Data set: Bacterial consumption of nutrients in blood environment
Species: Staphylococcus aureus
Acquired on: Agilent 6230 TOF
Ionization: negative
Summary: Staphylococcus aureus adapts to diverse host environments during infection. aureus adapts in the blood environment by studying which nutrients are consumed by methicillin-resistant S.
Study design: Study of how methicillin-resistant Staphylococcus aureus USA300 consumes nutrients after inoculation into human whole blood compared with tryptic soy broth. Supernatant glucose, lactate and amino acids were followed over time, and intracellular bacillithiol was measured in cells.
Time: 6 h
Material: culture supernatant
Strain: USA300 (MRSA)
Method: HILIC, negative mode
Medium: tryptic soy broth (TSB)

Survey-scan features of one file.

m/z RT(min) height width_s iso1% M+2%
644.341 11.54 3.4e4 6 - -
460.273 11.54 3.2e4 6 - -
351.178 11.54 2.9e4 16 - -
343.233 11.54 2.8e4 5 - -
713.402 11.54 2.6e4 6 39 -
463.195 11.54 2.5e4 7 - -
612.368 11.54 2.0e4 5 - -
272.961 11.54 1.5e4 3 - -
160.976 11.54 1.3e4 4 - -
672.364 11.54 1.3e4 7 - -
583.315 11.54 1.3e4 6 - -
159.979 11.54 1.1e4 6 - -
525.335 11.54 1.0e4 7 - -
626.380 11.54 8.7e3 7 - -
590.379 11.54 8.5e3 5 - -
351.080 11.54 7.2e3 9 - -
564.311 11.54 6.5e3 12 - -
380.141 11.56 4.8e4 6 - -
340.159 11.56 3.8e4 7 19 -
482.254 11.56 2.6e4 6 - -
312.153 11.56 2.4e4 5 - -
504.246 11.56 2.2e4 6 - -
282.137 11.56 2.1e4 5 - -
571.299 11.56 1.9e4 7 - -
631.353 11.56 1.8e4 7 - -
263.072 11.56 1.4e4 5 - -
578.281 11.56 1.2e4 5 - -
583.307 11.56 1.1e4 16 - -
470.263 11.56 1.0e4 9 - -
767.445 11.56 9.6e3 5 - -
148.948 11.56 8.8e3 5 - -
375.065 11.56 8.5e3 23 - -
987.498 11.56 8.1e3 9 59 -
732.397 11.56 7.3e3 4 - -
500.173 11.57 5.1e4 6 - -
459.275 11.57 3.3e4 5 - -
327.065 11.57 2.1e4 7 - -
416.247 11.57 1.9e4 12 - -
402.172 11.57 1.4e4 9 - -
678.371 11.57 1.3e4 4 - -
729.400 11.57 1.3e4 8 71 -
625.290 11.57 1.2e4 5 - -
427.177 11.57 1.2e4 8 - -
302.126 11.57 1.1e4 5 - -
582.355 11.57 8.6e3 15 - -
389.036 11.57 7.3e3 6 - -
579.276 11.57 7.3e3 6 - -
395.052 11.57 6.3e3 5 - -
288.936 11.57 6.0e3 4 - -
642.293 11.59 4.4e4 11 39 -
174.954 11.59 4.3e4 7 - -
400.176 11.59 3.8e4 9 - -
624.279 11.59 3.0e4 5 - -
532.285 11.59 2.8e4 5 40 23
426.269 11.59 2.6e4 9 31 -
602.299 11.59 2.5e4 6 - -
422.150 11.59 1.9e4 22 - -
442.262 11.59 1.4e4 10 - -
449.174 11.59 1.2e4 13 - -
665.339 11.59 1.0e4 9 - -
676.318 11.59 1.0e4 6 49 -
643.364 11.59 9.3e3 13 - -
569.301 11.59 8.7e3 4 - -
627.364 11.59 8.2e3 4 - -
697.411 11.59 7.8e3 11 - -
630.346 11.59 6.5e3 4 - -
310.150 11.61 4.6e4 5 20 -
446.258 11.61 3.9e4 6 - -
367.176 11.61 3.9e4 5 - -
810.451 11.61 2.3e4 10 51 27
658.360 11.61 2.0e4 12 48 -
275.054 11.61 1.9e4 8 - -
84.008 11.61 1.8e4 29 - -
343.042 11.61 1.5e4 8 - -
617.332 11.61 9.2e3 10 - -
601.281 11.61 7.7e3 9 - -
614.333 11.62 4.1e4 8 - -
372.223 11.62 3.8e4 11 - -
230.075 11.62 3.7e4 9 - -
203.055 11.62 3.7e4 9 - -
397.184 11.62 2.3e4 6 29 -
753.432 11.62 2.0e4 7 54 -
615.323 11.62 1.8e4 8 59 -
355.232 11.62 1.6e4 7 - -
628.348 11.62 1.5e4 12 - -
274.147 11.62 1.3e4 5 - -
242.942 11.62 1.2e4 7 - -
205.053 11.62 1.2e4 9 - -
357.139 11.62 1.1e4 19 - -
499.171 11.62 1.1e4 14 - -
441.196 11.62 9.1e3 10 - -
136.979 11.62 6.9e3 15 - -
164.932 11.62 6.2e3 5 - -
417.248 11.62 6.2e3 10 - -
523.264 11.64 4.3e4 7 32 36
421.223 11.64 3.9e4 11 - -
646.309 11.64 2.4e4 16 41 28
498.180 11.64 1.6e4 9 - -
129.975 11.64 1.5e4 13 - -
260.134 11.64 1.3e4 5 - -
